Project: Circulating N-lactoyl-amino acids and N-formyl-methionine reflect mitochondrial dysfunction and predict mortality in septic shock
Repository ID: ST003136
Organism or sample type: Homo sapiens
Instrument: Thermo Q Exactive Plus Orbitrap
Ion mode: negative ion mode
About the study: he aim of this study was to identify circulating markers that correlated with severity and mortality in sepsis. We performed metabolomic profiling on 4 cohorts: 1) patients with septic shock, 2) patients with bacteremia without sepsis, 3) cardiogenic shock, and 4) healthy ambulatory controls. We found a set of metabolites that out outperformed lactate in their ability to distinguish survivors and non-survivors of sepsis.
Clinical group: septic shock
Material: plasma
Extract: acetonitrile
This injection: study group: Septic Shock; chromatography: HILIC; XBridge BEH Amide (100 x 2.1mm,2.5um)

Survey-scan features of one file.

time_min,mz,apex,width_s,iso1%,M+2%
1.61,537.417,2.5e5,5,-,-
1.61,199.098,2.5e5,5,-,-
1.61,464.171,2.5e5,4,-,-
1.61,637.396,2.1e5,4,-,-
1.61,181.087,2.1e5,8,-,-
1.61,354.138,1.8e5,4,-,-
1.61,733.550,1.6e5,6,-,-
1.61,128.035,1.6e5,12,-,-
1.61,461.368,1.5e5,4,-,-
1.61,270.208,1.4e5,4,-,-
1.61,787.597,1.4e5,6,-,-
1.61,335.187,1.3e5,4,-,-
1.61,265.075,1.2e5,15,-,-
1.61,566.105,1.2e5,4,-,-
1.61,287.223,1.1e5,5,-,-
1.61,177.092,1.1e5,6,-,-
1.61,411.203,1.1e5,4,-,-
1.61,267.091,9.8e4,15,-,-
1.61,229.181,9.6e4,8,-,-
1.61,127.051,8.3e4,10,-,-
1.61,792.576,7.7e4,10,-,-
1.61,343.995,5.1e4,15,-,-
1.63,134.895,5.5e5,6,-,-
1.63,173.118,4.8e5,7,-,-
1.63,761.581,4.8e5,7,46,-
1.63,255.087,2.9e5,12,-,-
1.63,156.991,2.8e5,29,-,-
1.63,85.030,2.3e5,21,-,-
1.63,439.374,1.8e5,4,-,-
1.63,136.892,1.4e5,5,-,-
1.63,189.056,1.2e5,5,-,-
1.63,132.868,1.1e5,21,-,-
1.63,138.056,9.2e4,12,-,-
1.63,125.036,9.0e4,14,-,-
1.63,237.077,7.9e4,11,-,-
1.65,263.129,3.0e5,6,-,-
1.65,211.059,2.8e5,16,-,-
1.65,493.047,1.2e5,5,-,-
1.65,426.214,1.1e5,12,-,-
1.65,496.094,1.1e5,5,-,-
1.65,157.050,9.3e4,17,-,-
1.65,424.198,7.6e4,6,-,-
1.65,143.046,5.3e4,13,-,-
1.65,869.674,4.3e4,20,-,-
1.67,247.083,4.1e5,7,-,-
1.67,283.109,4.0e5,14,16,-
1.67,177.040,2.3e5,12,-,-
1.67,152.072,1.6e5,5,-,-
1.67,299.104,7.2e4,6,-,-
1.67,139.088,6.9e4,8,-,-
1.67,126.997,6.0e4,10,-,-
1.67,187.098,5.8e4,6,-,-
1.67,495.043,5.6e4,5,-,-
1.67,211.098,4.8e4,24,-,-
1.69,254.623,7.8e5,5,31,-
1.69,582.378,6.3e5,6,26,-
1.69,602.346,1.8e5,5,-,-
1.69,329.650,1.5e5,5,-,-
1.69,819.551,1.5e5,10,-,-
1.69,600.285,1.4e5,5,-,-
1.69,201.037,1.3e5,5,-,-
1.69,299.639,1.3e5,5,-,-
1.69,110.976,1.1e5,11,-,-
1.69,565.363,1.1e5,5,-,-
1.69,336.160,9.8e4,5,-,-
1.69,585.353,7.9e4,4,-,-
1.69,563.347,6.1e4,5,-,-
1.69,128.072,4.3e4,17,-,-
1.69,88.004,4.0e4,21,-,-
1.71,449.255,4.6e5,5,29,-
1.71,580.362,4.2e5,6,31,-
1.71,578.347,2.7e5,6,-,-
1.71,524.089,1.8e5,4,-,-
1.71,129.106,1.2e5,12,-,-
1.73,557.321,4.0e5,5,24,-
1.73,537.331,3.8e5,5,29,-
1.73,480.310,2.9e5,6,28,-
1.73,584.174,2.1e5,5,37,-
1.73,524.278,2.0e5,5,-,-
1.73,512.250,1.4e5,5,-,-
1.73,482.078,9.6e4,5,-,-
1.73,556.326,6.4e4,6,-,-
1.73,484.075,6.4e4,5,-,-
1.73,540.331,4.1e4,5,-,-
1.75,255.631,8.0e5,6,26,-
1.75,243.899,4.9e5,7,-,-
1.75,245.895,1.7e5,8,-,-
1.75,500.279,1.6e5,6,-,-
1.75,821.567,1.6e5,11,42,-
1.75,161.914,1.6e5,8,-,-
1.75,478.294,1.4e5,6,-,-
1.75,162.940,1.3e5,10,-,-
1.75,847.581,7.0e4,10,41,-
1.75,328.664,6.6e4,6,-,-
1.75,143.991,5.0e4,10,-,-
1.75,262.070,4.2e4,12,-,-
1.75,232.975,3.8e4,18,-,-
1.77,148.970,3.9e4,7,-,-
1.79,83.025,6.5e5,20,-,-
1.79,394.056,3.5e5,8,16,-
1.79,263.023,1.7e5,14,-,-
1.79,214.033,1.0e5,12,-,-
1.79,476.278,1.0e5,7,-,-
1.79,191.056,7.8e4,12,-,-
1.79,129.040,7.7e4,6,-,-
1.79,512.070,5.6e4,6,-,-
1.79,398.124,5.0e4,10,-,-
1.79,166.015,3.8e4,15,-,-
1.81,129.007,1.3e5,11,-,-
1.81,452.278,1.3e5,8,-,-
1.81,109.041,1.2e5,66,-,-
1.81,129.104,1.1e5,8,-,-
1.81,399.034,8.7e4,10,-,-
1.81,760.569,8.2e4,9,-,-
1.81,764.556,5.7e4,7,-,-
1.81,281.101,4.8e4,6,-,-
1.83,117.030,5.4e5,7,-,-
1.83,130.066,4.3e5,5,13,-
1.83,129.031,2.7e5,8,-,-
1.83,885.550,1.0e5,8,-,-
1.83,498.290,9.2e4,8,-,-
1.83,733.551,8.2e4,7,-,-
1.83,153.019,5.4e4,15,-,-
1.83,177.103,5.0e4,6,-,-
1.83,223.065,5.0e4,10,-,-
1.83,101.981,3.8e4,7,-,-
1.83,461.124,3.8e4,6,-,-
1.85,438.138,4.1e5,6,20,-
1.85,75.009,1.7e5,28,-,-
1.85,133.051,1.2e5,11,-,-
1.85,174.056,1.1e5,9,-,-
1.85,212.037,1.1e5,11,-,-
1.85,117.071,8.0e4,9,-,-
1.85,179.995,7.3e4,11,-,-
1.85,222.114,6.6e4,7,-,-
1.85,209.031,6.3e4,11,-,-
1.85,249.113,5.9e4,22,-,-
1.85,92.026,5.9e4,16,-,-
1.85,147.012,5.9e4,13,-,-
1.85,140.035,4.2e4,16,-,-
1.85,164.018,4.1e4,13,-,-
1.87,134.007,4.1e5,11,-,-
1.87,213.044,3.5e5,9,-,-
1.87,92.035,3.0e5,29,-,-
1.87,336.038,2.9e5,11,-,-
1.87,156.024,2.2e5,12,-,-
1.87,331.061,1.9e5,9,-,-
1.87,427.270,1.7e5,9,24,-
1.87,211.084,1.4e5,12,-,-
1.87,239.093,1.3e5,17,-,-
1.87,493.047,1.1e5,7,-,-
1.87,329.650,1.1e5,15,-,-
1.87,600.285,9.8e4,16,46,-
1.87,496.094,9.3e4,6,-,-
1.87,243.992,8.7e4,11,-,-
1.87,685.229,8.7e4,7,-,-
1.87,495.043,7.3e4,15,-,-
1.87,169.018,6.3e4,13,-,-
1.87,172.958,5.9e4,27,-,-
1.87,483.223,5.4e4,7,-,-
1.87,199.018,4.7e4,9,-,-
1.87,300.141,4.6e4,7,-,-
1.87,158.090,4.5e4,18,-,-
1.87,223.985,3.9e4,8,-,-
1.87,97.066,3.5e4,6,-,-
1.89,113.097,1.0e6,14,8,-
1.89,116.043,7.5e5,5,-,-
1.89,243.056,6.8e5,11,9,-
1.89,78.595,5.5e5,5,-,-
1.89,133.992,4.3e5,11,-,-
1.89,211.030,2.2e5,12,-,-
1.89,171.103,1.8e5,39,-,-
1.89,127.076,1.7e5,18,-,-
1.89,149.061,1.3e5,19,-,-
1.89,268.998,1.3e5,14,-,-
1.89,108.020,1.2e5,12,-,-
1.89,78.594,1.0e5,6,-,-
1.89,690.206,5.7e4,10,-,-
1.89,338.034,4.6e4,8,-,-
1.89,155.046,4.2e4,16,-,-
1.89,80.965,3.5e4,12,-,-
1.91,91.030,2.2e5,21,-,-
1.91,488.160,1.0e5,8,-,-
1.91,491.191,5.4e4,14,-,-
1.91,94.995,5.2e4,10,-,-
1.91,156.001,5.0e4,27,-,-
1.91,83.036,4.2e4,7,-,-
1.91,78.986,4.0e4,9,-,-
1.91,531.208,3.7e4,6,-,-
1.91,301.086,3.5e4,10,-,-
1.93,221.039,1.1e5,14,-,-
1.93,177.122,1.0e5,10,-,-
1.93,222.992,1.0e5,12,-,-
1.93,103.004,9.9e4,11,-,-
1.93,168.981,6.7e4,8,-,-
1.93,160.040,6.6e4,13,-,-
1.93,197.118,4.0e4,18,-,-
1.93,237.062,3.9e4,7,-,-
1.94,223.055,1.5e5,15,-,-
1.94,283.076,1.1e5,16,-,-
